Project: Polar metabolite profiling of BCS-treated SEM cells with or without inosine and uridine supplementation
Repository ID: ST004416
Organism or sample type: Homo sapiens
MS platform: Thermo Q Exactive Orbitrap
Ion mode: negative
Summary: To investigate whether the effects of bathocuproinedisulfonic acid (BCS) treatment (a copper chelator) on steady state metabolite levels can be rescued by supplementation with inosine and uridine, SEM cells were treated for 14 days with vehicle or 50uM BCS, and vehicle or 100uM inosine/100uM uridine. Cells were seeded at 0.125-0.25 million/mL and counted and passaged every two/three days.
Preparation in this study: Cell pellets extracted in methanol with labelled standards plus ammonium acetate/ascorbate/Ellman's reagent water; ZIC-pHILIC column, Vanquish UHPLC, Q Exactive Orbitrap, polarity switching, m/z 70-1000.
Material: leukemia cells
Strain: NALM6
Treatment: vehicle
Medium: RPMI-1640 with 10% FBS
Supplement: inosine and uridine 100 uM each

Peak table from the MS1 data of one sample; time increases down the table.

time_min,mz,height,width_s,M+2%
12.68,301.020,1.2e5,22,-
12.68,235.010,7.7e4,13,-
12.68,466.974,7.4e4,12,-
12.68,232.925,6.0e4,43,-
12.68,243.015,6.0e4,41,-
12.68,377.036,4.5e4,11,-
12.68,277.020,4.1e4,11,-
12.68,86.758,3.5e4,8,-
12.68,211.019,3.1e4,11,-
12.70,229.959,1.1e6,33,10
12.70,87.009,5.4e5,23,-
12.70,124.989,5.2e5,16,-
12.70,285.025,2.3e5,18,-
12.70,185.010,1.7e5,23,-
12.70,241.036,6.8e4,38,-
12.70,229.036,6.5e4,25,-
12.70,112.042,5.7e4,17,-
12.70,201.005,4.6e4,17,-
12.70,155.036,4.0e4,17,-
12.72,143.000,1.2e6,19,-
12.72,140.984,2.7e5,14,-
12.72,167.000,1.3e5,19,-
12.72,394.986,7.2e4,7,-
12.72,202.984,6.3e4,33,-
12.72,286.971,5.0e4,13,-
12.72,132.032,4.8e4,27,-
12.72,95.014,4.6e4,13,-
12.72,279.036,4.2e4,26,-
12.72,313.877,3.6e4,11,-
12.72,318.047,3.5e4,11,-
12.74,143.977,1.1e6,18,-
12.74,210.987,6.6e4,19,-
12.74,134.026,4.9e4,36,-
12.74,152.013,4.9e4,14,-
12.74,130.016,4.6e4,25,-
12.74,346.042,4.5e4,13,-
12.74,265.056,4.5e4,14,-
12.74,505.064,4.3e4,7,-
12.74,181.993,3.7e4,13,-
12.76,332.063,1.2e5,17,-
12.76,175.033,6.2e4,22,-
12.76,173.047,3.4e4,17,-
12.76,167.036,3.4e4,10,-
12.78,113.979,1.6e5,18,-
12.78,251.962,6.2e4,10,-
12.78,229.987,5.9e4,54,-
12.78,87.045,4.3e4,18,-
12.78,213.079,4.1e4,8,-
12.78,184.026,3.2e4,10,-
12.80,591.084,9.7e4,22,-
12.80,228.993,6.1e4,11,-
12.80,215.998,4.1e4,12,-
12.80,127.041,3.9e4,12,-
12.82,307.031,4.0e5,18,-
12.82,336.327,4.8e4,61,-
12.82,212.974,4.5e4,22,-
12.82,140.000,4.4e4,138,-
12.84,394.938,7.7e4,27,-
12.84,448.932,5.6e4,20,-
12.84,365.994,4.7e4,16,-
12.84,298.914,3.8e4,20,-
12.84,416.947,3.2e4,13,-
12.86,584.977,7.5e4,30,-
12.86,388.016,6.4e4,19,-
12.86,180.977,5.3e4,8,-
12.86,119.036,4.9e4,50,-
12.86,246.953,4.8e4,20,-
12.86,224.907,3.8e4,11,-
12.86,211.019,3.5e4,11,-
12.88,128.037,1.1e6,13,-
12.88,161.010,5.7e5,49,-
12.88,292.978,2.0e5,18,-
12.88,72.993,1.6e5,21,-
12.88,396.970,1.6e5,46,-
12.88,389.017,9.8e4,20,-
12.88,373.022,9.3e4,26,-
12.88,293.051,7.4e4,55,-
12.88,520.062,7.2e4,37,-
12.88,142.016,7.1e4,47,-
12.88,166.045,5.2e4,19,-
12.88,204.016,4.1e4,16,-
12.90,145.016,1.4e6,43,-
12.90,89.024,8.3e5,42,-
12.90,369.959,6.3e4,17,-
12.90,175.032,6.1e4,108,-
12.90,188.940,5.4e4,17,-
12.90,152.982,4.8e4,8,-
12.90,221.155,4.6e4,13,-
12.90,170.944,4.1e4,12,-
12.90,151.041,3.7e4,15,-
12.90,607.938,3.3e4,5,-
12.90,142.052,3.2e4,7,-
12.90,242.961,3.0e4,8,-
12.92,367.052,4.3e5,74,-
12.92,370.955,2.4e5,18,-
12.92,100.012,4.1e4,10,-
12.92,178.016,3.1e4,5,-
12.92,360.971,3.1e4,10,-
12.94,365.036,2.0e5,37,-
12.94,160.026,4.3e4,25,-
